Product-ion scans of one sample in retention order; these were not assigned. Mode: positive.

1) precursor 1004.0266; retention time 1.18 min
- intense, >20%: 943.9829
- moderate, 5-20%: 947.3460,946.0010,945.0006,922.0259,835.4740,84.9118,80.9481
- faint, <5%: 950.5185,944.1687,943.9047,921.9450,848.6803,655.7937

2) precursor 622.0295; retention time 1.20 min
- intense, >20%: 622.0244
- moderate, 5-20%: 606.7781,558.8484,558.0161,540.0029,515.8350,497.4315,446.8606,444.8685,433.9899,415.9715,371.8793,269.9943,247.9307

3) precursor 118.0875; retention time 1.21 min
- intense, >20%: 118.0890,99.9525

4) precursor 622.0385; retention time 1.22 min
- intense, >20%: 622.0355
- moderate, 5-20%: 610.7325,604.7836,598.2962,580.9604,560.3602,527.7925,499.6818,455.9782,419.8412,391.9706,389.8465,248.9766,245.9371

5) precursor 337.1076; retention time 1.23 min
- intense, >20%: 337.1050
- moderate, 5-20%: 335.2319,335.1380,317.9852,312.9312,307.9216,300.8891,245.8681,238.9190

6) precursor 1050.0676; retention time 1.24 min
- intense, >20%: 129.0524
- moderate, 5-20%: 951.7827,943.9847,868.7068,840.6519,816.2290,740.6539,130.1592,130.0555,129.0872
- faint, <5%: 978.0726,923.0124,877.7557,678.0115

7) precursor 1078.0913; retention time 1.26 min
- intense, >20%: 157.0824,157.0510
- moderate, 5-20%: 966.5868,943.9969,925.9173,902.9974,871.8054,740.6768,678.9783,656.1652,492.8077,473.9302,158.0926,156.0631

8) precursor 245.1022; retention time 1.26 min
- intense, >20%: 245.1036
- moderate, 5-20%: 240.9284,185.0360

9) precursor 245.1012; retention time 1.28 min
- intense, >20%: 245.1018
- moderate, 5-20%: 218.9476
- faint, <5%: 115.0329

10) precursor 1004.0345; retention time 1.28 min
- intense, >20%: 944.9992,943.9861
- moderate, 5-20%: 947.5679,922.0283,913.0970,894.6584,883.1055,876.6049,784.6685,779.6680,747.2139,675.9482,657.9408,454.9217

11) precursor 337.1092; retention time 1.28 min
- intense, >20%: 320.8956,299.9052,279.1575,264.9485,237.1125
- moderate, 5-20%: 246.8786,238.8661

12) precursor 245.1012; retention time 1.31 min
- intense, >20%: 245.1015
- moderate, 5-20%: 228.0341,221.0088,205.0371,187.0302,179.9414
- faint, <5%: 230.1404

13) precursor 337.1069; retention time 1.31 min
- intense, >20%: 337.1071,335.2382,313.9070,293.9127,288.9093
- moderate, 5-20%: 335.1689

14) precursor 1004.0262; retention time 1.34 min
- intense, >20%: 945.0059,943.9867
- moderate, 5-20%: 966.8663,950.5806,946.0738,945.9744,944.0925,881.9797,869.5123,862.9191,833.2154,829.6393,774.6742,735.9474

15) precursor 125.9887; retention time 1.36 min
- intense, >20%: 107.9686,99.0058,84.9600

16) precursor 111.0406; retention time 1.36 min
- intense, >20%: 99.0109,91.0095,84.9578,81.8818

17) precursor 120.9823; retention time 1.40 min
- intense, >20%: 120.9806,84.9956,84.9599

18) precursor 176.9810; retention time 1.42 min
- intense, >20%: 176.9770,174.9839,159.9667,158.9518,157.9847,130.0422,122.9494
- moderate, 5-20%: 133.9880

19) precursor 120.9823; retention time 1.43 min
- intense, >20%: 120.9849,103.9784,102.9707,84.9592

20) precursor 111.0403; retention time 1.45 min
- intense, >20%: 99.0163,87.0031

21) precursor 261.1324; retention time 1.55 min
- intense, >20%: 261.1355,251.9175
- moderate, 5-20%: 242.9512,239.9195,224.9974,178.9288

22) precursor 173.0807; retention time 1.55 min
- intense, >20%: 173.0810
- moderate, 5-20%: 142.9851,137.9755,132.1007

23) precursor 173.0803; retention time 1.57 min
- intense, >20%: 173.0809,156.9627,142.9822

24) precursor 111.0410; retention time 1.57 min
- intense, >20%: 99.5314,98.5138,96.0042,90.5257,90.0074

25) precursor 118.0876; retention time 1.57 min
- intense, >20%: 118.0874
- moderate, 5-20%: 118.4903,117.9643
- faint, <5%: 117.7669

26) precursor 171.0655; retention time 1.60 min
- intense, >20%: 171.0639,154.9831,153.1278,138.9870,135.0117,88.9089
- moderate, 5-20%: 78.0156

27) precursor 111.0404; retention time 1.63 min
- intense, >20%: 99.0130,97.0294,88.0220,87.0065
- moderate, 5-20%: 97.9903,91.0271

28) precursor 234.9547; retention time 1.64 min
- intense, >20%: 234.9543,216.9467,208.0372,198.9330,193.9449,174.0282,162.9731,115.0093
- moderate, 5-20%: 179.1086,163.0346,159.9381

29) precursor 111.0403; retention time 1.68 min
- intense, >20%: 109.0371,97.0298,88.0221,79.0183,74.9763
- moderate, 5-20%: 99.9247,91.0637

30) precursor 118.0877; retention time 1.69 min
- intense, >20%: 118.0867
- moderate, 5-20%: 82.0265

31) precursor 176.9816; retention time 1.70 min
- intense, >20%: 176.9795,158.9726,158.9587,158.0040,124.9707,120.9575,106.9925
- moderate, 5-20%: 159.9668,141.9539
- faint, <5%: 147.0244

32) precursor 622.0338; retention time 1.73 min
- intense, >20%: 622.0334,555.8718
- moderate, 5-20%: 553.9483,513.4296,510.7610,411.9723,393.9955,393.9683,374.8214,326.9950,289.9483,274.9266,270.9139,230.9700

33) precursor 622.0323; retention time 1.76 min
- intense, >20%: 622.0306,413.9793
- moderate, 5-20%: 602.9145,540.0305,477.9781,466.8072,368.8745,327.9687,314.8694,269.9358,250.9406,232.9308,228.9123,163.0907

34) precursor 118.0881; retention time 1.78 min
- intense, >20%: 118.0851
- moderate, 5-20%: 100.0772

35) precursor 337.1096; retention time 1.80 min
- intense, >20%: 337.1073
- moderate, 5-20%: 334.8833,319.2848,308.9477,308.9162,306.8789,303.8475,294.9211,280.9012,272.8826,264.8891,254.8914,247.1324,102.0617

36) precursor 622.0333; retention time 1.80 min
- intense, >20%: 622.0267,393.9707
- moderate, 5-20%: 594.7125,540.0092,530.7896,521.7936,516.3445,461.2706,442.7686,430.9952,415.9644,413.9766,392.8389,372.3394

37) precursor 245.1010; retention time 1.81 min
- intense, >20%: 245.1038,193.0290

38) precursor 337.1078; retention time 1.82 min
- intense, >20%: 337.1030,277.2195
- moderate, 5-20%: 321.3850,316.8977,309.9090,308.9032,295.8929,294.9143,255.9491,109.1045
- faint, <5%: 326.9184

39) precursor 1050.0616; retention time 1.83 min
- intense, >20%: 129.0526
- moderate, 5-20%: 1026.0200,1023.9492,1005.9664,944.0086,881.9427,834.6757,830.1821,723.7800,719.9994,717.9325,130.0614
- faint, <5%: 1025.0197,769.9900

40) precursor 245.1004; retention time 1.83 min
- intense, >20%: 229.8548,227.1817,217.0462,191.9264,186.1002,163.0766

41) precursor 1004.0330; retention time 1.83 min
- intense, >20%: 944.9960,943.9922
- moderate, 5-20%: 945.3431,944.2133,924.1494,899.6978,877.2058,838.6465,753.9532,443.8287,192.0004,84.9066
- faint, <5%: 948.3463,940.6477

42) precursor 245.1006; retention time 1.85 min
- intense, >20%: 245.1022
- moderate, 5-20%: 213.9362,185.0363,109.1013

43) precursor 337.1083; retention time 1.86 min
- intense, >20%: 337.1093,302.8818,206.8931,175.1329,101.0615
- moderate, 5-20%: 335.2200,288.9189,274.8957,212.8790
- faint, <5%: 286.9413,255.1174

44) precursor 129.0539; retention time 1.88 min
- intense, >20%: 129.0528,110.0064,92.9416

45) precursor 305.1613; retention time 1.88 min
- intense, >20%: 305.1584,279.9186,276.9379,274.1480,263.2021,253.8720,212.9147
- moderate, 5-20%: 270.9179,234.9348,230.8752,159.0002

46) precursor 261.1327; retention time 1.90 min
- intense, >20%: 261.1294
- moderate, 5-20%: 236.9444,225.1415,225.0799,224.1378,215.0598,159.9706
- faint, <5%: 258.8792,247.9981

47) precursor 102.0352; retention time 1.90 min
- intense, >20%: 100.0322,88.0231,84.9604
- faint, <5%: 99.9401

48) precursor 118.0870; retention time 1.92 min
- intense, >20%: 118.0861,115.4998,106.5388

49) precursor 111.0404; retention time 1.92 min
- intense, >20%: 100.0333,91.0293,88.0225,77.9966,74.9688

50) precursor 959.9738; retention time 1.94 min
- intense, >20%: 959.9666
- moderate, 5-20%: 957.9807,949.9790,921.6402,913.2042,861.0858,825.9877,779.8990,770.6479,701.7307,688.7479,664.5406,421.9373,392.4258

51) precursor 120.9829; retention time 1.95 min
- intense, >20%: 120.9812,102.9692,84.9616
- moderate, 5-20%: 111.0364,109.0329
- faint, <5%: 109.0555,97.0059

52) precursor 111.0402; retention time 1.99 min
- intense, >20%: 108.9586,88.0227,87.0043,79.0199
- moderate, 5-20%: 100.0315,97.0271,90.9763

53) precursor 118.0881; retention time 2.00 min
- intense, >20%: 118.0881,100.0240
- moderate, 5-20%: 99.9475,83.0178

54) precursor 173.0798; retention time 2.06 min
- intense, >20%: 173.0809,150.0114,133.9825
- moderate, 5-20%: 162.0093,130.0426

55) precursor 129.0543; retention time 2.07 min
- intense, >20%: 129.0517
- moderate, 5-20%: 128.1443

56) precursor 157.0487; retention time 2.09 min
- intense, >20%: 157.0462,138.9900,134.0122,133.9807,102.9711,102.0888,96.9989

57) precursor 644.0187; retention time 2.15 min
- intense, >20%: 644.0096,553.7483,240.9992
- moderate, 5-20%: 598.7826,521.6936,493.5469,482.8239

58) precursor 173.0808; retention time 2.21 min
- intense, >20%: 173.0772
- moderate, 5-20%: 150.0135,144.9754,109.0981,90.9755

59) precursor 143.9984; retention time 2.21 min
- intense, >20%: 143.9951,127.0791,127.0130,125.9903,121.0064,120.9736,120.0253,119.0090,94.0199,88.9545,84.9589
- faint, <5%: 103.0861

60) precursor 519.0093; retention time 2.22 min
- intense, >20%: 516.5217,508.0067,507.4935,498.4819,456.8450,404.9947,392.9618,371.1002,348.3070,334.7986,313.8958,255.9692,250.9282,169.1199

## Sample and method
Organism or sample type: Homo sapiens
Acquired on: maXis
Material: facial skin swab
Clinical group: healthy
Method: C18 reverse phase, ESI positive, maXis
Extract: ethanol-water 1:1
Title: Shiseido skin samples
Keywords: skin, beauty products
